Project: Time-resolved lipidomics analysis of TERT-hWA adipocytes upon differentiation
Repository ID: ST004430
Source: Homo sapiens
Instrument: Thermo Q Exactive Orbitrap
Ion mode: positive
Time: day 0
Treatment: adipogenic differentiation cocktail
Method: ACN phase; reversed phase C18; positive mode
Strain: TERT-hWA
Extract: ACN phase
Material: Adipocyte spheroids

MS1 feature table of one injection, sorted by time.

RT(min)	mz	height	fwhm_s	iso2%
33.44	409.850	8.6e3	22	-
33.44	491.310	8.5e3	27	-
33.44	420.901	7.9e3	16	-
33.44	253.121	7.7e3	22	-
33.49	298.187	7.2e3	17	-
33.53	636.704	1.1e4	60	-
33.53	624.733	9.6e3	47	-
33.53	384.297	7.8e3	17	-
33.53	302.160	7.8e3	19	-
33.58	622.739	1.3e4	63	-
33.58	376.821	1.1e4	55	-
33.58	550.788	1.0e4	79	-
33.63	292.943	1.4e4	68	-
33.63	660.685	1.1e4	49	-
33.63	280.176	1.0e4	85	-
33.67	638.702	1.4e4	52	-
33.67	414.776	9.4e3	14	-
33.67	389.947	8.1e3	22	-
33.72	433.820	1.1e4	82	-
33.72	388.234	9.8e3	44	-
33.72	310.238	9.4e3	22	-
33.76	498.783	1.5e4	74	-
33.76	726.631	1.5e4	60	-
33.76	356.850	1.1e4	52	-
33.76	329.889	9.7e3	55	-
33.76	481.931	8.1e3	25	-
33.81	328.151	9.5e3	52	-
33.85	540.735	3.0e4	90	-
33.85	566.771	1.6e4	79	-
33.85	397.876	1.6e4	87	-
33.85	416.907	1.3e4	77	-
33.85	455.802	1.1e4	49	-
33.85	282.208	9.5e3	25	-
33.90	342.963	1.3e4	55	-
33.90	260.002	1.2e4	71	-
33.90	360.906	1.1e4	71	-
33.90	578.690	1.1e4	33	-
33.90	341.862	1.0e4	63	-
33.90	329.325	9.2e3	44	-
33.90	372.275	9.2e3	27	-
33.90	316.003	8.9e3	22	-
33.90	419.316	7.8e3	22	-
33.94	446.766	1.2e4	52	-
33.94	702.745	8.2e3	16	-
33.94	516.699	8.2e3	22	-
33.94	330.171	8.1e3	16	-
33.99	279.033	1.5e4	90	-
33.99	704.649	1.2e4	71	-
33.99	696.788	9.7e3	74	-
34.03	491.813	8.9e3	41	-
34.03	310.275	8.1e3	46	-
34.08	646.730	1.3e4	60	-
34.08	634.757	1.2e4	74	-
34.08	428.778	1.1e4	38	-
34.08	296.186	1.1e4	22	-
34.08	514.755	1.1e4	66	-
34.08	526.729	1.0e4	88	-
34.08	372.239	1.0e4	38	-
34.08	556.708	9.6e3	66	-
34.08	345.861	9.0e3	38	-
34.13	436.758	1.5e4	93	-
34.13	370.819	1.1e4	68	-
34.13	296.875	1.1e4	74	-
34.13	504.746	1.1e4	52	-
34.13	374.218	1.0e4	19	-
34.13	386.254	1.0e4	52	-
34.17	315.909	1.2e4	58	-
34.22	526.766	8.7e3	14	-
34.26	511.780	1.0e4	49	-
34.26	418.245	9.9e3	33	-
34.26	618.772	9.3e3	19	-
34.31	282.171	1.1e4	77	-
34.31	376.270	1.1e4	46	-
34.31	287.861	1.0e4	33	-
34.35	338.218	9.2e3	98	-
34.40	600.672	1.2e4	71	-
34.40	342.228	1.0e4	88	-
34.40	385.812	9.9e3	66	-
34.54	544.828	1.1e4	27	-
34.54	304.300	8.9e3	16	-
34.58	368.265	1.0e4	27	-
34.63	283.153	8.7e3	16	-
34.67	302.269	9.8e3	44	-
34.72	369.312	1.1e4	19	-
34.76	696.788	1.1e4	11	-
34.76	352.249	1.0e4	16	-
